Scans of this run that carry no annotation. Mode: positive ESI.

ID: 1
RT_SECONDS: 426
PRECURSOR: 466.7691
m/z  intensidad
464.235  100
465.238  51
463.244  17
462.261  7
212.036  6
190.874  6
144.095  6
264.934  6
339.283  5
170.124  5

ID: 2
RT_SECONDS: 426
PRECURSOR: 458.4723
m/z  intensidad
455.299  100
456.293  82
456.341  59
422.266  44
215.068  39
295.056  37
381.139  36
227.100  35
244.184  34
288.923  34

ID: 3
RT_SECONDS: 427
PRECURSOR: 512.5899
m/z  intensidad
494.320  100
509.304  68
148.085  63
361.159  60
404.288  60
493.278  59
510.321  56
285.091  55
360.252  54
479.274  52

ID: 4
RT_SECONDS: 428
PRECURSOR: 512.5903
m/z  intensidad
494.321  100
495.328  53
217.122  43
469.330  42
404.273  40
189.057  38
298.213  31
457.271  31
438.034  30
135.079  29

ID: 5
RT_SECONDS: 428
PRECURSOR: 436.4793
m/z  intensidad
404.235  100
145.065  34
405.237  26
406.232  20
198.065  13
181.041  12
434.290  10
146.072  9
379.220  9
162.088  9

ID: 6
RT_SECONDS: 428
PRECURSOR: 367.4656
m/z  intensidad
201.130  100
227.027  93
187.054  85
301.173  76
227.122  75
353.757  75
286.322  73
280.154  69
350.352  69
161.132  67

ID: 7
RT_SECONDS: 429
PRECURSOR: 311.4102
m/z  intensidad
309.204  100
263.238  58
288.718  43
108.086  41
309.138  37
97.099  35
109.065  35
125.094  34
151.156  34
207.208  34

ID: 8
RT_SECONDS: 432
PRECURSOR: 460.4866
m/z  intensidad
458.323  100
414.307  92
382.274  41
458.284  37
415.306  35
279.190  34
458.246  30
130.160  25
248.061  25
121.070  23

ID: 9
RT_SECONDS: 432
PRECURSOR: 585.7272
m/z  intensidad
168.075  100
435.281  88
583.345  81
327.242  74
279.199  69
337.098  66
381.049  63
301.172  62
200.118  60
183.112  59

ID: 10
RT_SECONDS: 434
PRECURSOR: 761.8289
m/z  intensidad
634.348  100
635.348  35
268.095  12
537.299  11
636.362  9
276.158  8
637.353  6
389.242  6
647.374  5
524.241  5

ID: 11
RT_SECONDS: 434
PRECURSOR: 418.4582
m/z  intensidad
353.259  100
389.300  97
401.103  91
189.160  78
135.121  77
240.894  75
265.145  74
277.142  74
119.082  72
399.161  72

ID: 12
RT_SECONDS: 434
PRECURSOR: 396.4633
m/z  intensidad
272.178  100
255.153  88
254.164  78
256.163  75
360.286  53
257.152  48
105.073  45
101.011  41
272.212  41
131.086  41

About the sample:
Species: Cyanobacteria
MS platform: maXis
Preparation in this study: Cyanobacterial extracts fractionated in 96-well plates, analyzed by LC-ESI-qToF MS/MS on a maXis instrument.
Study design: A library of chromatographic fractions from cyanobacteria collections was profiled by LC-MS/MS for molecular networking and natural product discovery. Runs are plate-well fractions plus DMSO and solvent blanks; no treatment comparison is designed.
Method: LC-ESI-qToF MS/MS, maXis
Dataset: Cyanobacteria
